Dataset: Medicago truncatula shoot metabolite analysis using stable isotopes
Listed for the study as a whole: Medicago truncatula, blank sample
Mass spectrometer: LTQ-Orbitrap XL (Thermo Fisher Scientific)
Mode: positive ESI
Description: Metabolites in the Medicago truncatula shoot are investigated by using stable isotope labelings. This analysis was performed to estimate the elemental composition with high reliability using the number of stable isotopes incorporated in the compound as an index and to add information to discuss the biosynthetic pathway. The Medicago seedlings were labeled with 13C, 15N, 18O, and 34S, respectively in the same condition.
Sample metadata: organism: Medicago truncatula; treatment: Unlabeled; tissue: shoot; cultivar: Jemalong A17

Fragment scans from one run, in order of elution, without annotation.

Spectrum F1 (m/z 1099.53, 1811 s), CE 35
996.30[999]
921.77[730]
1040.68[610]
779.36[578]
938.35[511]
386.99[509]
937.57[494]
822.71[425]
1024.33[347]
801.57[328]
1015.67[317]
1054.36[311]
730.42[307]
852.04[243]
1056.68[235]
843.44[209]
1083.48[170]
971.09[143]

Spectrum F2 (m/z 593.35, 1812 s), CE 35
575.28[999]
271.31[316]
549.17[303]
561.15[181]
287.28[158]
289.08[157]
557.24[120]
511.92[112]
556.60[110]
530.15[91]
549.83[78]
574.04[70]
570.31[64]
585.02[60]
535.53[55]
521.08[53]
531.37[52]
449.27[50]
345.28[50]
507.97[48]
494.25[45]
589.25[44]
291.12[39]
195.11[36]
548.02[36]
355.48[35]
542.23[34]
495.15[34]

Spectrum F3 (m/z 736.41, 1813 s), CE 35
443.20[999]
425.29[513]
275.26[220]
444.25[168]
426.28[109]
315.27[90]
319.18[54]
231.26[49]
691.25[38]
355.21[34]
276.27[28]

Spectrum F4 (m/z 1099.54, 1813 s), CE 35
597.31[999]
381.26[654]
910.70[592]
809.04[584]
727.47[409]
952.69[409]
1014.62[372]
859.43[370]
980.33[356]
890.53[330]
467.13[327]
964.37[323]
999.78[310]
379.18[274]
891.41[274]
967.37[259]
953.88[252]
1081.42[251]
773.10[230]
935.84[228]
915.88[196]
705.43[192]
1069.79[177]
835.24[170]
429.39[130]
792.66[128]
791.38[126]
1023.37[114]

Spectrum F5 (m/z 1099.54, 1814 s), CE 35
1012.35[999]
1082.46[971]
1046.64[874]
627.57[813]
738.51[709]
1085.60[660]
979.30[590]
919.23[586]
844.64[557]
793.36[536]
952.05[513]
836.62[470]
580.62[410]
823.36[396]
1084.51[391]
930.29[389]
418.22[374]
1056.02[363]
704.33[360]
423.42[314]
968.65[288]
950.40[286]
811.88[264]
598.40[243]
1013.44[214]
1072.53[205]
1037.84[193]
474.74[148]

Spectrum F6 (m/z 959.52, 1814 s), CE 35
915.64[999]
923.42[376]
457.14[364]
941.75[287]
927.48[247]
897.48[246]
631.40[220]
483.15[207]
614.35[203]
542.98[189]
596.81[174]
768.56[159]
778.98[153]
640.25[152]
797.21[149]
847.50[143]
625.27[136]
896.44[131]
597.85[120]
615.40[111]
558.49[110]
590.40[102]
572.39[99]
783.59[96]
365.95[94]
568.23[93]
913.65[92]
474.31[91]

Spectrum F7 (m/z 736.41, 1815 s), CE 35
443.18[999]
425.25[509]
275.27[201]
444.25[198]
426.31[106]
315.15[105]
319.14[55]
231.17[47]
355.32[35]
276.25[33]
337.19[24]
257.24[23]

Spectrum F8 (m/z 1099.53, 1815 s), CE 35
953.03[999]
755.21[959]
597.15[481]
773.00[391]
615.18[286]
453.35[203]
761.03[170]
791.17[141]
579.33[122]
435.46[117]
611.26[92]
937.14[65]
471.21[57]
772.15[46]
614.52[40]
790.40[38]
567.13[33]
407.41[29]
918.69[27]
743.26[25]
922.82[21]

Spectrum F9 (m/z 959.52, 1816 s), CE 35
927.36[999]
457.20[908]
615.52[782]
941.53[763]
931.40[552]
568.16[457]
649.20[411]
633.33[379]
480.45[364]
579.43[340]
649.95[292]
813.44[274]
351.70[255]
873.30[255]
504.02[242]
474.67[232]
501.29[222]
660.13[217]
405.45[213]
371.23[204]
915.78[190]
681.14[184]
309.44[180]
797.40[176]
421.47[172]
621.10[171]
883.03[170]
765.40[166]

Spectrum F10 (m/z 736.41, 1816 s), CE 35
443.17[999]
425.29[599]
275.17[236]
315.26[99]
319.18[67]
231.21[50]
355.29[34]
337.20[28]
257.25[26]
551.33[22]
381.26[22]

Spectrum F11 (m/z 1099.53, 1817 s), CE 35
803.20[999]
1015.90[915]
501.05[636]
918.72[448]
762.58[444]
953.63[443]
932.42[386]
890.26[310]
436.01[281]
630.50[262]
846.43[259]
818.31[253]
686.05[252]
789.99[245]
692.05[228]
797.87[228]
597.23[221]
809.31[214]
1043.61[211]
1067.92[190]
839.43[166]
704.66[136]
585.55[111]
404.73[108]
598.40[107]
1048.62[100]
678.55[76]

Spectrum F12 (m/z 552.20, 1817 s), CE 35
520.12[999]
488.25[184]
429.27[151]
430.19[137]
519.52[79]
398.19[23]

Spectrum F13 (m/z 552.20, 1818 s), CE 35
520.08[999]
488.19[152]
430.17[139]
429.24[123]
398.25[21]

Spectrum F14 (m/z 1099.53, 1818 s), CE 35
966.93[999]
835.37[550]
1011.21[518]
1081.49[500]
611.74[466]
1013.64[445]
773.20[380]
805.44[358]
1069.43[321]
435.15[318]
857.81[278]
789.49[240]
859.48[229]
945.72[221]
792.50[216]
597.43[216]
923.65[174]
996.42[165]
804.53[145]
553.97[137]
863.85[137]
865.55[127]
505.38[122]
832.66[120]
685.41[112]
644.50[71]
919.73[62]
344.19[46]

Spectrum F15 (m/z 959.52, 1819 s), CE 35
439.70[999]
457.33[829]
616.44[809]
814.30[779]
873.98[691]
423.28[651]
942.51[638]
615.12[603]
633.03[551]
468.85[546]
916.01[539]
458.50[539]
797.39[510]
399.56[460]
915.34[457]
756.36[455]
634.04[436]
927.34[404]
897.48[368]
651.91[331]
503.26[329]
653.19[328]
572.48[251]
558.65[248]
914.46[234]
568.20[229]
813.23[223]
812.19[214]

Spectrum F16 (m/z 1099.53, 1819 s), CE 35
968.18[999]
847.53[424]
953.82[285]
964.72[267]
992.12[258]
818.33[256]
582.09[254]
929.41[251]
1011.71[219]
1037.15[216]
772.64[211]
743.30[200]
578.80[194]
597.07[184]
1019.59[178]
471.28[178]
465.53[171]
919.67[159]
924.52[155]
764.33[146]
744.60[138]
305.24[132]
1038.35[131]
624.19[128]
572.48[122]
685.93[121]
888.25[116]
618.35[114]

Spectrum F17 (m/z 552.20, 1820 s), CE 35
520.12[999]
488.20[161]
429.16[140]
430.17[123]

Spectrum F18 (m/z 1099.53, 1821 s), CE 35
1036.52[999]
951.51[845]
969.54[690]
905.36[626]
1081.35[542]
1055.45[539]
902.81[489]
447.10[462]
893.55[439]
421.52[410]
831.33[389]
835.15[360]
1039.34[318]
429.29[316]
615.31[316]
364.25[267]
390.91[235]
505.41[224]
685.53[224]
689.05[210]
997.84[201]
833.65[199]
694.81[196]
938.72[186]
384.94[162]
858.94[162]
1011.44[161]
968.53[161]

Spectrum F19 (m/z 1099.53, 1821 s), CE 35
1082.27[999]
556.33[442]
1015.84[388]
713.44[355]
1063.37[352]
1064.57[338]
874.54[337]
1038.84[332]
629.18[245]
843.57[235]
728.56[208]
715.28[181]
1068.36[147]
836.61[137]
744.30[136]
1014.50[133]
926.89[113]
714.18[71]
1018.43[66]
1045.18[44]

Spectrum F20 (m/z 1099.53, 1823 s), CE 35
844.01[999]
923.06[472]
509.22[448]
997.66[352]
1084.27[332]
1036.32[332]
1001.64[298]
1067.56[289]
1081.63[282]
1053.34[243]
791.59[222]
967.47[220]
505.15[189]
617.50[180]
442.26[178]
1031.61[164]
1055.73[132]
1035.03[130]
789.58[118]
739.20[110]
929.39[94]
1039.33[93]
630.28[90]
953.51[84]
376.78[83]
349.54[80]
605.34[80]
851.27[74]

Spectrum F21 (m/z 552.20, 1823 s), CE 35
520.09[999]
488.21[165]
429.19[131]
430.13[118]
398.21[20]

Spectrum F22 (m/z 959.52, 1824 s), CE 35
943.44[999]
899.50[690]
655.51[628]
875.77[338]
929.38[334]
917.61[311]
859.59[264]
901.51[260]
886.76[258]
653.47[234]
337.97[168]
817.30[165]
309.31[139]
620.85[129]
744.43[128]
842.46[118]
634.31[114]
777.97[114]
634.99[95]
787.86[91]
439.56[90]
618.63[87]
598.63[85]
682.86[77]
616.66[62]
650.83[59]
799.38[47]
915.20[44]

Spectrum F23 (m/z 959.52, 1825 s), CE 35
655.52[999]
899.67[595]
656.62[278]
901.75[261]
634.85[206]
637.52[194]
875.02[163]
915.94[156]
917.57[150]
462.26[139]
900.45[131]
860.88[123]
817.77[123]
873.18[117]
875.65[110]
929.24[108]
942.84[108]
925.57[103]
806.25[93]
759.26[89]
933.43[85]
739.77[84]
652.89[74]
897.02[58]
633.89[57]
745.47[57]
815.65[55]
458.04[49]

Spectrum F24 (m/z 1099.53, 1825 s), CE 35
463.53[999]
591.47[670]
996.33[663]
967.67[520]
1049.86[480]
937.78[387]
311.42[380]
497.58[291]
1035.17[274]
665.44[267]
704.06[263]
1066.33[249]
1099.88[242]
565.24[242]
1055.07[230]
628.91[196]
824.55[187]
1081.32[173]
953.51[172]
1013.25[165]
1021.46[164]
597.10[140]
1052.73[79]
774.59[73]
321.45[55]

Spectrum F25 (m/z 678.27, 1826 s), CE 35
555.28[999]
646.14[170]
645.52[32]
317.31[22]

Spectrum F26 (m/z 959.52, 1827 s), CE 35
899.63[999]
655.50[858]
457.59[802]
928.22[541]
634.28[513]
363.03[450]
901.64[442]
771.56[390]
913.89[349]
580.54[326]
646.43[298]
588.05[297]
558.35[295]
706.60[294]
859.66[289]
637.64[273]
625.51[243]
773.54[237]
455.54[233]
914.57[223]
741.39[211]
582.03[208]
653.28[198]
747.29[194]
565.34[190]
694.78[189]
900.28[188]
884.56[184]

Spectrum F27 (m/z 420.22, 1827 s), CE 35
284.20[999]
137.15[788]
357.15[549]
249.08[399]
231.10[246]
248.37[200]
339.30[96]
126.95[79]
266.24[66]
154.07[63]
230.39[63]
375.18[49]
402.19[45]
145.10[29]
349.22[29]
151.19[27]

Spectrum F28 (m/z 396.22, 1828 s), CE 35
361.10[999]
342.99[781]
231.02[742]
248.91[254]
127.04[176]
360.40[168]
238.92[34]
359.56[31]
265.99[26]
213.10[25]
377.29[22]

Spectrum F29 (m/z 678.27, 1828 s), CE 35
555.26[999]
646.22[180]
317.22[51]
645.23[24]

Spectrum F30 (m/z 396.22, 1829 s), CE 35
360.99[999]
343.06[758]
231.03[751]
249.06[208]
360.26[180]
126.98[150]
248.32[47]
239.10[31]
213.10[24]
144.97[20]

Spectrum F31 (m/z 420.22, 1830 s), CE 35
284.07[999]
137.14[852]
357.23[719]
249.17[391]
231.12[243]
339.33[202]
248.32[160]
356.38[153]
230.46[109]
127.02[76]
375.22[72]
402.23[60]
266.07[60]
154.06[58]
151.16[57]
145.12[55]
385.18[31]
401.15[30]
338.27[29]
349.33[29]
355.37[29]
376.23[26]
337.33[25]
374.60[23]

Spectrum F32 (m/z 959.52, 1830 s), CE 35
814.47[999]
655.52[958]
899.61[890]
813.15[512]
942.08[467]
903.47[407]
841.89[360]
475.69[358]
897.28[349]
681.53[320]
797.24[318]
778.94[258]
943.53[251]
874.43[249]
597.31[239]
914.09[236]
916.62[220]
634.06[214]
632.94[194]
860.99[194]
440.47[186]
817.55[180]
577.45[178]
699.39[178]
842.80[159]
319.26[145]
805.26[136]
898.67[133]

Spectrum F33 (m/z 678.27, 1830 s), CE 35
555.17[999]
646.19[197]
317.27[69]
645.53[50]
614.09[22]

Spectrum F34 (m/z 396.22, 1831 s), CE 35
361.02[999]
343.02[717]
231.02[653]
249.07[178]
360.40[150]
247.13[145]
126.98[127]
344.08[67]
362.03[62]
248.46[61]
232.11[37]
377.36[31]
266.19[27]
379.34[27]
213.02[27]
359.57[24]
239.02[22]
378.49[22]

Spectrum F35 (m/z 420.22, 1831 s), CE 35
357.31[999]
284.13[753]
137.04[733]
248.98[326]
356.47[254]
339.35[242]
230.87[234]
248.28[104]
375.13[93]
151.21[88]
338.34[70]
402.19[68]
127.00[61]
266.08[58]
145.04[48]
154.18[42]
355.45[39]
213.13[38]
376.15[29]
401.48[29]
153.38[26]
374.25[25]
323.37[24]
389.39[22]

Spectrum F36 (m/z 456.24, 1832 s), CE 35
348.92[999]
231.03[447]
290.04[408]
249.10[384]
330.96[235]
289.08[205]
348.27[184]
313.07[178]
248.44[88]
355.09[77]
438.39[64]
365.00[47]
367.96[47]
295.19[46]
145.05[43]
382.96[43]
437.62[42]
213.06[40]
411.20[39]
271.20[36]
324.16[35]
410.43[31]
167.09[24]
184.98[24]
307.04[22]
186.10[21]

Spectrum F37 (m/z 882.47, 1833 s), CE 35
571.11[999]
515.10[984]
501.23[939]
487.15[366]
838.51[194]
837.53[192]
796.42[118]
455.31[118]
279.18[101]
383.26[73]
275.30[71]
323.01[65]
469.29[63]
319.07[60]
679.46[57]
439.35[46]
337.31[45]
795.48[41]
363.16[38]
569.30[36]
461.27[35]
589.22[32]
293.18[31]
263.14[31]
367.06[30]
307.13[28]
623.27[26]
864.41[26]

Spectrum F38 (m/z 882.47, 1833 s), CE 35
571.13[999]
515.16[999]
501.21[954]
487.19[344]
516.26[238]
838.41[227]
502.27[196]
837.50[183]
572.14[165]
796.47[111]
455.28[98]
589.25[93]
835.45[81]
293.13[79]
839.45[76]
279.19[66]
275.18[64]
469.25[59]
797.43[53]
569.36[50]
575.59[45]
323.17[45]
383.43[43]
836.63[41]
363.43[40]
319.28[40]
488.17[38]
461.10[37]

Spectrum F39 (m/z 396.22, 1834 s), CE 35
360.90[999]
231.01[591]
343.10[586]
249.13[169]
127.03[117]
248.50[56]
377.34[55]
378.42[49]
239.04[29]
213.15[27]

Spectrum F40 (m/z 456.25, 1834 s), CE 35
348.82[999]
248.88[470]
231.04[375]
289.26[243]
290.11[212]
312.98[154]
331.21[92]
367.96[62]
438.40[61]
364.97[57]
355.14[47]
411.29[43]
330.51[40]
437.49[39]
145.03[39]
295.13[39]
382.95[27]
213.15[25]
324.03[23]
307.10[22]
185.16[21]

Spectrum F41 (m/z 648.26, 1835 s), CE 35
616.13[999]
525.19[265]
630.15[180]
572.16[152]
598.23[116]
365.26[68]
409.19[52]
527.35[47]
493.25[37]
495.21[29]
509.42[27]
554.25[22]
441.34[20]

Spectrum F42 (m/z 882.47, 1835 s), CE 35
571.13[999]
515.22[909]
501.21[884]
487.17[349]
838.38[175]
589.20[164]
502.30[161]
516.25[134]
572.19[123]
796.45[115]
455.30[102]
275.34[91]
279.07[80]
469.15[71]
839.52[64]
323.17[59]
293.09[52]
319.27[52]
488.36[51]
263.18[51]
439.34[41]
569.28[39]
525.47[37]
864.30[36]
697.27[36]
363.31[32]
461.14[30]
307.08[30]

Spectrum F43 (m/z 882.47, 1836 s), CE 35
501.20[999]
515.13[945]
571.10[921]
589.21[359]
487.13[321]
837.49[273]
838.42[203]
516.16[198]
572.21[168]
502.29[165]
275.27[115]
279.11[112]
796.38[111]
469.20[101]
835.22[99]
439.27[98]
839.48[91]
455.35[82]
575.49[81]
836.51[72]
319.18[70]
864.18[63]
461.30[61]
293.20[60]
795.51[60]
337.17[57]
395.18[57]
590.27[57]

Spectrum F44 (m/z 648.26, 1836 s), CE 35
616.19[999]
525.27[267]
630.14[171]
572.25[158]
598.21[118]
365.26[64]
409.22[51]
527.36[39]
493.20[39]
509.28[37]
495.33[27]
441.14[25]
554.39[22]

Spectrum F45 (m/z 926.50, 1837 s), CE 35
615.25[999]
559.15[987]
545.26[851]
531.14[316]
882.44[239]
881.56[166]
840.35[158]
323.08[100]
513.20[94]
544.61[92]
499.25[90]
279.13[90]
839.42[62]
908.10[62]
275.31[60]
633.26[58]
613.36[57]
337.16[55]
351.11[43]
427.28[36]
381.23[35]
363.49[34]
263.19[33]
293.06[31]
457.34[30]
307.13[29]
289.21[28]
395.24[28]

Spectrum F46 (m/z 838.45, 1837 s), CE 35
545.20[999]
527.27[302]
457.32[296]
275.33[270]
395.28[242]
794.41[218]
289.32[158]
752.37[143]
319.22[139]
417.14[118]
820.55[78]
793.68[70]
481.32[57]
279.24[49]
351.22[44]
333.10[39]
471.12[39]
425.37[39]
635.46[35]
411.27[34]
469.04[33]
323.18[32]
653.33[31]
739.68[30]
245.11[28]
293.17[28]
407.19[27]
806.54[26]

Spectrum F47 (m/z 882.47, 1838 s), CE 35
589.27[999]
501.21[689]
571.15[612]
515.21[341]
838.47[317]
275.33[311]
837.47[293]
590.38[230]
796.43[209]
439.30[177]
319.20[161]
502.30[142]
487.18[140]
572.32[128]
461.18[122]
516.24[106]
279.10[97]
864.48[95]
575.52[90]
836.45[87]
455.38[84]
795.48[66]
323.20[62]
469.26[59]
839.52[59]
289.15[58]
797.47[58]
679.42[53]

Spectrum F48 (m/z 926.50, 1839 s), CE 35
559.26[999]
615.16[955]
545.36[815]
531.24[292]
882.49[276]
881.43[243]
499.36[131]
840.55[104]
322.97[85]
633.31[84]
513.25[81]
279.30[80]
839.40[71]
275.29[64]
307.04[53]
544.69[45]
293.14[44]
505.18[41]
485.29[40]
425.14[39]
723.46[38]
569.38[36]
395.28[35]
613.46[34]
495.23[34]
319.25[33]
337.19[33]
339.23[32]

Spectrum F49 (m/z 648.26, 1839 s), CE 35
616.12[999]
525.19[250]
630.35[206]
572.14[156]
598.26[108]
365.25[65]
409.23[59]
629.50[43]
527.37[40]
495.14[37]
493.37[35]
509.34[35]
441.29[29]
554.32[29]

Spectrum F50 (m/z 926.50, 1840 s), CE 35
615.15[999]
559.15[979]
545.28[764]
531.14[266]
633.31[252]
616.28[217]
882.35[189]
560.15[176]
546.25[168]
883.46[113]
499.24[90]
323.15[90]
840.26[86]
279.13[85]
275.29[80]
513.17[73]
319.14[66]
351.12[61]
337.05[53]
532.16[51]
908.45[46]
367.09[41]
293.13[38]
427.24[38]
841.51[34]
613.38[34]
723.29[33]
395.16[32]

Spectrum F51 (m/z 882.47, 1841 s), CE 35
589.17[999]
571.17[424]
501.20[351]
837.48[344]
275.30[321]
590.27[242]
838.48[239]
515.10[209]
439.23[180]
319.05[129]
575.57[116]
796.45[113]
461.19[109]
279.10[89]
502.40[82]
795.75[79]
487.24[76]
839.43[75]
469.30[72]
395.19[71]
289.40[70]
836.39[70]
351.22[61]
862.61[58]
276.20[54]
864.53[51]
323.26[48]
572.16[44]
